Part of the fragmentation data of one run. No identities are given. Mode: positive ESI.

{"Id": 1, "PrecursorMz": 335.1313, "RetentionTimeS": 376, "peak_list": {"183.0185": 17,"199.0592": 20,"233.9023": 19,"243.9322": 19,"245.8775": 18,"248.9557": 28,"268.9028": 22,"272.8951": 27,"278.9995": 19,"279.9276": 21,"288.1775": 17,"289.9224": 17,"290.8892": 20,"293.9304": 18,"294.9212": 22,"308.9162": 19,"310.9118": 23,"335.1313": 100}}

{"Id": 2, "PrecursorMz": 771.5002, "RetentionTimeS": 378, "peak_list": {"270.1272": 1,"331.1945": 1,"367.7057": 1,"434.2813": 1,"499.6877": 1,"514.8340": 1,"518.5580": 1,"571.5837": 1,"577.5309": 1,"578.5275": 1,"599.5259": 1,"619.4397": 1,"685.3817": 3,"687.4082": 2,"711.2847": 1,"767.9946": 1,"769.4560": 1,"771.4980": 100}}

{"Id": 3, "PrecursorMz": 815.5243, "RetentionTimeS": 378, "peak_list": {"247.0384": 2,"437.0355": 2,"439.0500": 2,"486.7907": 2,"567.3093": 4,"591.5119": 3,"592.5160": 2,"630.7108": 3,"664.5278": 2,"697.1828": 2,"699.4169": 2,"703.0293": 2,"726.6678": 2,"729.4026": 3,"747.5219": 2,"772.2982": 2,"813.4782": 2,"815.5249": 100}}

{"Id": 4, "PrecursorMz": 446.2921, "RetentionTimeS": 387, "peak_list": {"212.9551": 19,"246.1775": 17,"254.9050": 14,"262.9362": 16,"264.8623": 12,"272.9424": 13,"302.8383": 18,"304.9608": 12,"307.1801": 16,"346.0628": 17,"353.0159": 15,"358.8728": 12,"375.8794": 14,"390.0248": 14,"417.2355": 12,"443.7911": 14,"444.2851": 16,"446.2878": 100}}

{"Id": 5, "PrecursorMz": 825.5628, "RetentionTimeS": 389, "peak_list": {"321.0987": 9,"366.2072": 10,"367.8524": 9,"372.2178": 9,"380.2671": 9,"494.9255": 10,"561.2371": 9,"577.5428": 15,"581.2100": 10,"603.8012": 9,"622.6964": 9,"634.5393": 9,"660.3932": 10,"683.6931": 12,"740.3759": 12,"772.5462": 10,"776.0583": 9,"825.5622": 100}}

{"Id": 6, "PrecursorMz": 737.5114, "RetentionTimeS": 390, "peak_list": {"217.1148": 1,"265.0075": 1,"269.1852": 1,"373.3378": 1,"450.0981": 1,"515.1957": 1,"538.4877": 1,"555.1581": 1,"575.7672": 1,"585.2742": 1,"598.6900": 1,"612.3209": 1,"622.6328": 1,"641.5436": 2,"692.0524": 1,"711.2940": 1,"735.3613": 1,"737.5123": 100}}

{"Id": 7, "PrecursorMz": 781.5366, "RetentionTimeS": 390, "peak_list": {"183.0013": 6,"405.2140": 6,"497.7659": 6,"503.3566": 6,"518.2097": 6,"546.7885": 7,"551.3871": 7,"583.2404": 10,"588.1617": 7,"590.4847": 6,"613.2045": 6,"621.0400": 8,"624.3040": 7,"643.0622": 6,"726.6851": 6,"729.2789": 6,"737.3436": 6,"781.5397": 100}}

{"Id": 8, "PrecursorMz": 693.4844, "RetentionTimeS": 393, "peak_list": {"232.0148": 4,"288.9247": 3,"313.2838": 3,"366.9849": 4,"393.1279": 3,"403.2787": 3,"442.9992": 3,"465.1799": 3,"497.8512": 3,"523.7969": 4,"570.2281": 3,"584.7501": 4,"596.3527": 3,"605.8392": 3,"616.3815": 4,"616.7455": 4,"661.2289": 3,"693.4849": 100}}

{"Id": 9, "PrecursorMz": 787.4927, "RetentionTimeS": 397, "peak_list": {"192.9639": 35,"314.2880": 17,"321.2015": 16,"322.2077": 17,"339.2723": 17,"362.1529": 18,"431.1953": 17,"449.2062": 21,"468.2509": 23,"475.2232": 23,"479.8537": 17,"493.2252": 20,"561.3882": 25,"592.8310": 18,"614.4949": 16,"784.5306": 16,"785.5091": 65,"787.4893": 100}}

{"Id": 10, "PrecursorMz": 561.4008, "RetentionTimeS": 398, "peak_list": {"209.0292": 2,"237.0324": 3,"271.0920": 2,"312.1156": 2,"376.8316": 3,"382.3209": 2,"410.8022": 2,"442.9992": 2,"443.2005": 2,"445.4713": 2,"480.6779": 3,"486.8188": 2,"493.2982": 2,"513.3165": 2,"521.1742": 2,"535.8137": 2,"559.8336": 3,"561.4020": 100}}

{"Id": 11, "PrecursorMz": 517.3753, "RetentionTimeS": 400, "peak_list": {"176.9553": 3,"210.1551": 3,"271.1235": 4,"301.1103": 3,"304.0265": 3,"344.1258": 3,"345.1080": 3,"351.2032": 3,"360.1782": 3,"373.7936": 4,"441.0961": 3,"443.8046": 3,"451.7631": 3,"453.5533": 3,"463.1966": 4,"467.8510": 3,"491.1605": 3,"517.3738": 100}}

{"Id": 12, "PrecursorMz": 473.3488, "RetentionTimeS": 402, "peak_list": {"239.9365": 5,"254.8846": 3,"264.1884": 3,"291.0849": 3,"292.9913": 4,"299.1445": 4,"301.1988": 4,"307.8508": 3,"311.2041": 5,"353.8428": 4,"362.3712": 4,"364.3154": 3,"368.9903": 5,"378.8637": 3,"413.2866": 3,"470.2947": 4,"471.1107": 3,"473.3513": 100}}

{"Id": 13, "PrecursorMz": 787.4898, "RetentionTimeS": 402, "peak_list": {"228.9879": 27,"313.2824": 45,"322.1962": 20,"339.2927": 45,"419.2301": 25,"437.2087": 19,"457.1966": 22,"475.2119": 20,"542.0587": 21,"574.7734": 20,"591.5057": 23,"608.4869": 19,"616.7614": 21,"667.7195": 22,"674.4074": 22,"711.5908": 22,"785.5173": 61,"787.4921": 100}}

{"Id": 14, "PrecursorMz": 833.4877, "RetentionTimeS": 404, "peak_list": {"275.0527": 20,"313.2788": 100,"339.2945": 24,"414.1553": 23,"489.2128": 30,"562.7181": 23,"587.0491": 24,"624.1129": 21,"652.3907": 25,"674.2584": 24,"712.3732": 22,"719.8106": 24,"787.4969": 43,"788.4741": 27,"797.4785": 24,"814.8173": 20,"831.4832": 23,"833.4785": 58}}

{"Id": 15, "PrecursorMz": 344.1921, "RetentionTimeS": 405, "peak_list": {"177.0287": 11,"193.8682": 10,"195.0363": 22,"213.0529": 29,"216.0641": 9,"231.0574": 28,"239.2458": 8,"249.0668": 11,"257.2559": 9,"267.1496": 10,"269.9282": 10,"287.0828": 9,"293.9195": 11,"301.2209": 13,"313.2830": 12,"334.1594": 8,"341.2716": 100,"342.2721": 33}}

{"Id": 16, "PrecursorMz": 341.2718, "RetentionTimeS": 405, "peak_list": {"195.0450": 4,"195.9150": 5,"211.0710": 5,"213.0485": 11,"222.9108": 4,"230.1543": 5,"231.0540": 24,"242.8582": 5,"251.2037": 6,"253.8374": 5,"254.8744": 6,"266.0879": 6,"267.9179": 5,"286.8696": 7,"297.1413": 4,"313.2767": 5,"339.3063": 5,"341.2733": 100}}

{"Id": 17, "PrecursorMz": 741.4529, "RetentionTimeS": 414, "peak_list": {"269.1538": 62,"392.8120": 78,"416.1685": 89,"458.8087": 70,"558.4468": 65,"562.4308": 68,"589.4610": 65,"592.9639": 65,"596.3839": 73,"652.7816": 78,"674.6889": 86,"683.8098": 78,"690.4603": 76,"699.3664": 73,"701.8298": 92,"721.5562": 65,"738.4691": 68,"738.7983": 100}}

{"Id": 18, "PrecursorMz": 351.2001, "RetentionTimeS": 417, "peak_list": {"183.0402": 9,"189.0480": 12,"207.0584": 9,"209.0565": 81,"215.0627": 9,"227.0626": 100,"228.0626": 14,"245.0748": 97,"246.0793": 20,"254.8744": 11,"257.2528": 8,"263.0837": 32,"264.0873": 10,"266.1584": 9,"268.1093": 8,"291.1719": 8,"313.2783": 29,"320.8817": 12}}

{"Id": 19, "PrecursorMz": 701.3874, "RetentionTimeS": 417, "peak_list": {"227.0622": 12,"263.0811": 9,"287.0856": 10,"293.0637": 8,"313.2794": 12,"315.6845": 10,"445.1447": 34,"463.1516": 21,"514.9787": 11,"521.3306": 16,"529.2236": 11,"539.3313": 7,"551.7335": 7,"581.1332": 9,"596.7731": 8,"601.2195": 8,"699.4206": 8,"701.3856": 100}}

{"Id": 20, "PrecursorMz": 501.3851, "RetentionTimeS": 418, "peak_list": {"154.9435": 35,"177.0910": 22,"191.0295": 26,"239.9365": 22,"263.0809": 27,"313.2841": 100,"318.2039": 23,"350.6723": 22,"356.0406": 25,"356.1729": 24,"358.2451": 22,"379.3105": 22,"382.8696": 27,"387.8374": 24,"414.1294": 26,"422.7223": 22,"460.9002": 25,"483.3784": 26}}

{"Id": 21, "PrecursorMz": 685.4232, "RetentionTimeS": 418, "peak_list": {"227.1373": 2,"244.0816": 2,"313.2746": 5,"351.2097": 2,"395.0894": 2,"429.1826": 3,"430.1808": 2,"497.3110": 14,"498.3211": 2,"499.3255": 2,"580.3497": 2,"606.9538": 1,"611.0754": 2,"619.2018": 2,"650.8448": 2,"665.9254": 1,"683.3730": 2,"685.4233": 100}}

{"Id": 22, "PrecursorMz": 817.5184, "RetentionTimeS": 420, "peak_list": {"184.0790": 25,"230.9964": 16,"353.2555": 19,"420.2357": 15,"447.2356": 16,"479.0163": 19,"481.3770": 15,"486.2424": 16,"519.1678": 21,"530.7792": 17,"579.2895": 16,"591.5008": 100,"592.5026": 21,"629.0915": 18,"698.0353": 21,"815.4818": 22,"815.6372": 20,"817.5182": 19}}

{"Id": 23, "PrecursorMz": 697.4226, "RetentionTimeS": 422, "peak_list": {"298.8579": 5,"329.1097": 5,"329.2601": 5,"374.8296": 5,"405.8045": 5,"428.1261": 4,"441.1879": 9,"443.1468": 5,"452.3866": 6,"453.7842": 5,"484.4589": 5,"497.3112": 12,"509.4100": 5,"572.0868": 4,"634.6678": 5,"647.9047": 5,"693.8815": 5,"697.4221": 100}}

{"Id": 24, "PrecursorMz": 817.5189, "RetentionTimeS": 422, "peak_list": {"184.0808": 29,"313.2795": 50,"355.2592": 29,"379.0623": 24,"421.2818": 24,"501.6847": 26,"559.6526": 28,"579.2970": 29,"591.5010": 100,"592.5047": 50,"605.0550": 26,"606.7183": 27,"626.7753": 26,"640.2203": 25,"663.2960": 31,"798.6057": 29,"814.6294": 28,"817.5203": 62}}

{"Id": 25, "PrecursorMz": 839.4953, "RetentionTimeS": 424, "peak_list": {"286.9776": 22,"301.2159": 26,"301.8740": 22,"349.2175": 22,"351.0783": 29,"371.0749": 22,"489.6641": 30,"525.7099": 20,"546.6991": 21,"583.2607": 27,"641.2692": 20,"650.7473": 20,"710.5369": 20,"727.3898": 20,"768.5826": 21,"775.7565": 30,"837.5301": 30,"839.5026": 100}}

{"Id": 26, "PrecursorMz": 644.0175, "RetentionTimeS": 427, "peak_list": {"231.1224": 17,"279.2232": 17,"294.8492": 17,"330.2093": 18,"331.2062": 17,"359.2594": 17,"367.0826": 19,"401.1529": 21,"434.8261": 24,"446.2251": 17,"461.9272": 21,"462.7222": 20,"479.7979": 28,"501.1565": 24,"534.7960": 18,"574.8345": 21,"595.2324": 21,"644.0182": 100}}

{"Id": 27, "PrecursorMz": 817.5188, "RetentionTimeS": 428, "peak_list": {"184.0768": 36,"313.2853": 32,"324.1329": 14,"353.2683": 25,"377.1906": 18,"413.2089": 15,"419.9352": 19,"497.3251": 19,"509.2949": 15,"591.4993": 100,"592.5114": 40,"593.5112": 20,"625.0529": 15,"636.1622": 17,"647.4921": 20,"814.6177": 18,"815.6749": 15,"817.5223": 21}}

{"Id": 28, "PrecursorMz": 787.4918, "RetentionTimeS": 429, "peak_list": {"184.0794": 29,"246.9983": 19,"321.2217": 21,"339.2435": 21,"340.3051": 21,"445.0410": 16,"468.2096": 18,"475.2108": 32,"537.9406": 17,"560.7691": 17,"577.5276": 24,"614.4899": 22,"731.4697": 18,"771.5125": 19,"783.5494": 29,"784.5352": 29,"785.5095": 19,"787.4889": 100}}

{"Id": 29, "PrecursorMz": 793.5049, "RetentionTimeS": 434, "peak_list": {"198.9828": 20,"216.9928": 10,"303.2045": 10,"313.2715": 10,"324.2347": 11,"344.1376": 10,"369.6519": 12,"403.2403": 11,"431.1122": 10,"588.4400": 14,"598.7213": 11,"719.6525": 11,"722.5668": 12,"728.7314": 11,"781.9653": 14,"790.5422": 14,"791.5038": 16,"793.4990": 100}}

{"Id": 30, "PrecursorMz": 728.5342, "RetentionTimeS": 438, "peak_list": {"244.2352": 20,"270.0958": 20,"290.2839": 21,"308.2917": 27,"345.2383": 24,"362.3713": 22,"376.2502": 20,"427.8887": 27,"445.1216": 25,"487.1143": 27,"532.2929": 20,"534.4892": 100,"535.4899": 38,"552.5081": 54,"603.3784": 21,"650.1133": 22,"660.5571": 23,"693.4619": 21}}

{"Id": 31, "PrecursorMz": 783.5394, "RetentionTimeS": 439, "peak_list": {"184.0808": 40,"277.0863": 25,"281.1759": 20,"290.9327": 19,"381.1004": 25,"449.2195": 23,"458.0308": 25,"467.1619": 19,"471.1383": 19,"475.2151": 19,"490.1439": 20,"505.2176": 20,"515.6878": 22,"613.4919": 31,"619.5191": 22,"631.7484": 20,"654.5246": 24,"783.5464": 100}}

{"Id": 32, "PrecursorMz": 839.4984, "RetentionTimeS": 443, "peak_list": {"216.1485": 16,"317.1927": 19,"334.2177": 17,"405.7531": 17,"482.7429": 20,"524.8041": 19,"578.5238": 22,"583.2627": 22,"584.2685": 30,"606.7811": 17,"661.8192": 17,"680.5132": 17,"692.6899": 17,"725.6029": 22,"798.5050": 17,"819.9567": 17,"835.4714": 21,"839.4960": 100}}

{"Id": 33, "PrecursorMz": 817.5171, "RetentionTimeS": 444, "peak_list": {"184.0782": 61,"186.0754": 15,"213.0947": 16,"226.2160": 14,"337.0088": 24,"580.6995": 16,"591.4968": 100,"592.5067": 28,"630.3712": 16,"631.2198": 16,"668.6754": 14,"672.4720": 24,"674.1923": 16,"733.4291": 16,"803.5205": 16,"814.5889": 26,"815.6238": 23,"817.5149": 47}}

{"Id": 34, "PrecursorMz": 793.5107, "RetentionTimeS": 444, "peak_list": {"198.9814": 30,"313.2774": 29,"327.2324": 17,"341.0464": 14,"389.1567": 17,"440.8284": 15,"446.2252": 15,"489.1847": 13,"548.2055": 19,"551.5052": 12,"617.5057": 17,"654.3298": 15,"704.7545": 13,"705.4146": 13,"720.4265": 17,"723.4238": 13,"743.7621": 12,"793.5053": 100}}

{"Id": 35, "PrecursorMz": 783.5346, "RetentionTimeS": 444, "peak_list": {"210.9691": 18,"241.2020": 15,"290.2590": 14,"392.2311": 14,"425.8605": 14,"449.1925": 15,"469.2032": 16,"564.8674": 15,"591.5460": 14,"600.1259": 17,"613.4825": 40,"618.7736": 16,"654.5134": 28,"692.6731": 14,"731.4614": 24,"765.4930": 14,"772.9816": 14,"783.5369": 100}}

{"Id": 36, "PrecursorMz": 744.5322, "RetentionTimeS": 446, "peak_list": {"294.2840": 9,"306.2889": 14,"307.2817": 8,"308.2792": 6,"313.2802": 6,"324.2985": 7,"373.2270": 5,"413.2866": 7,"514.4716": 10,"532.4737": 9,"550.4855": 100,"551.4903": 34,"552.4992": 11,"568.4959": 17,"569.4960": 10,"570.5237": 5,"575.5016": 12,"577.5269": 25}}

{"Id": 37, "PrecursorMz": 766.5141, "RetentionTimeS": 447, "peak_list": {"275.2430": 10,"313.2654": 10,"324.2477": 9,"405.7018": 9,"489.2747": 10,"515.2751": 10,"577.5224": 21,"585.1201": 9,"590.4821": 96,"591.4941": 50,"592.4988": 20,"593.4875": 15,"610.2563": 10,"644.9064": 12,"680.9457": 11,"758.4019": 12,"763.0258": 9,"766.5172": 100}}

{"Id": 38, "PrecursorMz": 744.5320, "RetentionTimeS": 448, "peak_list": {"306.2887": 39,"334.2840": 8,"456.5586": 8,"514.4702": 17,"514.6895": 8,"532.4846": 11,"533.4849": 18,"550.4902": 100,"551.4982": 41,"552.5018": 17,"568.5014": 31,"569.4963": 9,"575.5011": 19,"577.5099": 20,"601.5790": 8,"603.5480": 9,"614.2469": 9,"726.5266": 18}}

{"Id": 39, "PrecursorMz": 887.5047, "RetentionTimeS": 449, "peak_list": {"228.9760": 12,"264.9764": 14,"371.2346": 14,"464.8775": 13,"513.2732": 12,"591.4282": 13,"600.2196": 15,"608.4152": 16,"611.2222": 17,"660.4260": 14,"701.4922": 12,"708.3297": 13,"725.4478": 52,"726.4405": 29,"727.4454": 19,"746.8423": 13,"766.5693": 13,"887.5066": 100}}

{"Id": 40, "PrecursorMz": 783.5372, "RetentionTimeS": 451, "peak_list": {"184.0774": 14,"245.0526": 19,"313.2848": 18,"339.2884": 31,"514.1979": 17,"516.1367": 17,"518.2387": 16,"583.6870": 15,"613.4901": 17,"668.5600": 16,"682.4269": 18,"693.5673": 13,"710.7919": 15,"747.1734": 21,"750.4179": 16,"757.4366": 23,"764.5409": 22,"783.5401": 100}}

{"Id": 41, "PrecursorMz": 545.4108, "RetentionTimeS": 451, "peak_list": {"277.2455": 9,"283.2642": 13,"302.2285": 15,"323.8805": 13,"332.8672": 12,"367.0704": 12,"367.1618": 9,"367.2780": 12,"369.7622": 10,"377.6612": 10,"390.3649": 13,"401.2203": 10,"433.1075": 9,"457.7717": 12,"486.7345": 17,"527.3336": 9,"543.4101": 19,"545.4097": 100}}

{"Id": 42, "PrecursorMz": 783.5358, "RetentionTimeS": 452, "peak_list": {"184.0531": 8,"195.0148": 14,"267.1183": 10,"378.2763": 8,"381.1129": 10,"449.2047": 8,"455.1976": 8,"555.9941": 10,"561.6602": 11,"592.2036": 8,"612.4787": 8,"613.4756": 25,"618.4974": 10,"652.0489": 10,"654.5039": 12,"769.5372": 8,"781.5059": 10,"783.5387": 100}}

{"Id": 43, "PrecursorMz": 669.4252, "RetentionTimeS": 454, "peak_list": {"265.1114": 15,"299.0780": 16,"314.3269": 17,"338.8368": 17,"402.0635": 18,"406.7296": 18,"425.2819": 19,"442.8114": 18,"444.8258": 18,"451.1130": 17,"491.8389": 16,"510.7490": 17,"552.2278": 18,"571.7362": 19,"592.8398": 16,"622.0345": 37,"667.4232": 16,"669.4246": 100}}

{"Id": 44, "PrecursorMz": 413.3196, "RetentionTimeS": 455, "peak_list": {"210.9808": 64,"211.0617": 74,"228.9953": 67,"256.0461": 69,"265.2256": 64,"269.2375": 71,"274.8942": 81,"292.9149": 62,"300.8891": 74,"301.1435": 69,"305.1390": 100,"321.8416": 74,"346.8510": 88,"352.2928": 64,"368.8679": 69,"371.2986": 67,"381.2996": 74,"402.2425": 62}}

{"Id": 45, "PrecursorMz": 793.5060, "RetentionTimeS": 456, "peak_list": {"158.9443": 8,"198.9796": 49,"313.2770": 19,"318.1243": 7,"358.0280": 7,"425.3082": 8,"437.2063": 10,"489.2658": 10,"493.2536": 7,"496.2453": 7,"497.2114": 8,"577.5313": 9,"581.7481": 9,"595.3880": 8,"719.4515": 8,"720.7687": 8,"737.4129": 8,"793.5028": 100}}

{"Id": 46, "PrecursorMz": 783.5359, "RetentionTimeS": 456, "peak_list": {"337.2077": 9,"365.3382": 11,"463.2297": 12,"490.7368": 11,"569.0111": 11,"590.5449": 10,"613.4987": 24,"614.5093": 15,"634.4578": 11,"638.4634": 10,"655.4880": 9,"662.3770": 9,"692.4718": 12,"716.4796": 11,"731.4698": 11,"781.5309": 19,"781.8406": 10,"783.5419": 100}}

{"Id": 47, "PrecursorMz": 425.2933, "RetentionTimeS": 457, "peak_list": {"238.0542": 5,"240.9208": 5,"243.0967": 5,"252.2353": 5,"258.1414": 8,"278.8718": 5,"290.9110": 5,"313.2580": 5,"317.2040": 5,"322.1880": 5,"323.0779": 7,"323.8575": 6,"353.2222": 10,"360.8491": 8,"371.2615": 5,"377.3268": 5,"385.1931": 5,"425.2932": 100}}

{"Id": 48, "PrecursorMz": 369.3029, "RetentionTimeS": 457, "peak_list": {"164.0314": 16,"230.9770": 18,"231.9080": 12,"245.9775": 5,"269.6979": 5,"282.1816": 8,"283.2427": 29,"289.0872": 5,"289.2282": 6,"324.3280": 28,"328.9941": 22,"335.1623": 8,"336.9268": 14,"351.0306": 16,"352.2977": 13,"355.2352": 15,"359.2835": 15,"369.2980": 100}}

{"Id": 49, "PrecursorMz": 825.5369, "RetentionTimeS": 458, "peak_list": {"198.0942": 29,"267.1392": 22,"339.3014": 25,"343.1923": 23,"362.2742": 28,"415.1548": 26,"425.0716": 22,"434.1485": 22,"457.2207": 28,"577.5116": 58,"632.4630": 22,"638.2863": 24,"684.0432": 26,"695.4030": 100,"723.4444": 75,"741.0178": 28,"823.5294": 82,"825.5388": 98}}

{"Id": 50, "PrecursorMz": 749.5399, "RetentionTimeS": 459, "peak_list": {"245.2382": 4,"247.1787": 4,"265.2563": 12,"313.2787": 13,"326.2941": 4,"339.2932": 6,"470.1565": 4,"491.1040": 4,"520.2433": 4,"575.5198": 11,"576.5150": 6,"577.5283": 100,"578.5289": 42,"579.5224": 9,"589.1825": 4,"610.2248": 5,"629.7312": 4,"747.4290": 4}}

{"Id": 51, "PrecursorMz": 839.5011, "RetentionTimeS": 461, "peak_list": {"345.7004": 12,"373.1161": 11,"485.2168": 10,"583.2643": 19,"584.2557": 14,"589.2599": 12,"591.5057": 10,"654.5417": 12,"656.6473": 12,"658.9525": 13,"668.0986": 13,"763.5190": 10,"783.1245": 11,"796.6327": 12,"820.5775": 10,"836.6000": 10,"837.5141": 14,"839.4967": 100}}

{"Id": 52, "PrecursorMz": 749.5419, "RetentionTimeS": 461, "peak_list": {"239.2457": 9,"265.2512": 3,"272.9424": 4,"313.2798": 11,"314.2817": 6,"339.2863": 4,"340.8933": 3,"408.1836": 4,"575.5125": 11,"576.5091": 8,"577.5214": 100,"578.5265": 45,"579.5334": 11,"592.4518": 3,"653.3192": 4,"730.1432": 3,"746.5482": 6,"747.3825": 3}}

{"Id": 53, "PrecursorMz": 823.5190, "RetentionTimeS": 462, "peak_list": {"175.1116": 49,"232.0342": 56,"330.1629": 44,"367.2780": 61,"442.1783": 93,"528.1976": 44,"564.4433": 46,"577.5283": 48,"578.5312": 48,"593.5138": 56,"666.8963": 48,"702.6238": 54,"720.8030": 46,"774.5425": 44,"775.4725": 61,"819.5375": 57,"820.5201": 57,"821.4848": 100}}

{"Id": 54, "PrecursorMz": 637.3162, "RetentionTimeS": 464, "peak_list": {"210.9784": 14,"253.2285": 23,"313.2889": 16,"337.0272": 48,"366.1794": 26,"429.0895": 16,"457.7990": 16,"468.1131": 23,"470.1288": 18,"525.1887": 21,"526.7774": 18,"542.4595": 18,"551.3210": 16,"581.2420": 64,"582.2516": 100,"599.2517": 17,"607.3501": 23,"634.5117": 17}}

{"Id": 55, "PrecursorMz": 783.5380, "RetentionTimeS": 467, "peak_list": {"279.2339": 13,"295.1927": 7,"339.3063": 9,"370.2036": 10,"444.0195": 8,"503.2994": 9,"518.1662": 6,"577.5375": 8,"591.8779": 10,"597.2092": 7,"613.4872": 25,"614.4954": 7,"616.5002": 7,"654.5027": 16,"704.7206": 7,"780.5119": 11,"781.4944": 17,"783.5388": 100}}

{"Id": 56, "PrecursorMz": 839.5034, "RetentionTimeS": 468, "peak_list": {"264.9868": 7,"270.9925": 11,"301.2236": 16,"349.1580": 7,"385.2932": 10,"406.1256": 7,"443.2005": 7,"573.5057": 8,"583.2604": 39,"584.2642": 8,"585.2435": 11,"591.5077": 7,"642.9329": 7,"653.5225": 8,"729.8160": 8,"752.3749": 8,"836.5996": 12,"839.5013": 100}}

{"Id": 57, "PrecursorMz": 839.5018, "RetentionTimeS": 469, "peak_list": {"271.0042": 9,"329.0288": 9,"369.1863": 8,"374.9901": 7,"497.3071": 14,"537.2755": 7,"557.7090": 8,"563.6107": 10,"583.2544": 42,"584.2679": 10,"653.5510": 8,"665.8267": 8,"699.3159": 12,"779.6320": 9,"794.4752": 9,"836.5688": 9,"837.6185": 16,"839.4993": 100}}

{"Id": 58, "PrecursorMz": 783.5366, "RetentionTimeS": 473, "peak_list": {"184.0721": 10,"282.9853": 8,"357.1842": 9,"441.3122": 12,"446.2656": 11,"495.1242": 12,"533.1904": 8,"610.3980": 10,"613.4872": 22,"616.5399": 10,"655.5023": 10,"685.3776": 8,"703.6042": 8,"765.5422": 13,"767.1871": 12,"780.5485": 8,"781.5226": 12,"783.5351": 100}}

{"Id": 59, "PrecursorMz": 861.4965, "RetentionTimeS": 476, "peak_list": {"198.9804": 37,"297.2292": 15,"441.3005": 100,"441.6586": 17,"451.0860": 16,"466.2392": 17,"481.3211": 16,"550.3868": 15,"579.2753": 21,"613.2835": 14,"703.6719": 18,"738.5558": 15,"793.4964": 99,"794.5028": 45,"813.4691": 17,"815.6182": 15,"857.5077": 15,"859.4739": 20}}

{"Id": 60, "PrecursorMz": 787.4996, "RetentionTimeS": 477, "peak_list": {"184.0758": 100,"236.0619": 13,"246.9983": 23,"313.2764": 20,"321.1673": 14,"330.0878": 13,"435.2383": 13,"449.2061": 16,"559.9543": 15,"575.4963": 18,"577.5070": 15,"613.4869": 47,"614.4927": 31,"654.5092": 23,"783.5457": 75,"784.5454": 53,"785.5394": 36,"787.4936": 80}}

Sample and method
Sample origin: Cyanobacteria
MS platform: microTOF LC
Preparation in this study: Crude extracts and 75% and 100% MeOH fractions after C8 chromatography; analysed by LC-MS on a microTOF LC instrument.
Sample: material: culture extract; setting: freshwater; method: microTOF LC
Dataset: Freshwater Cyanobacteria Crudes and Fractions University of Hawaii at Manoa
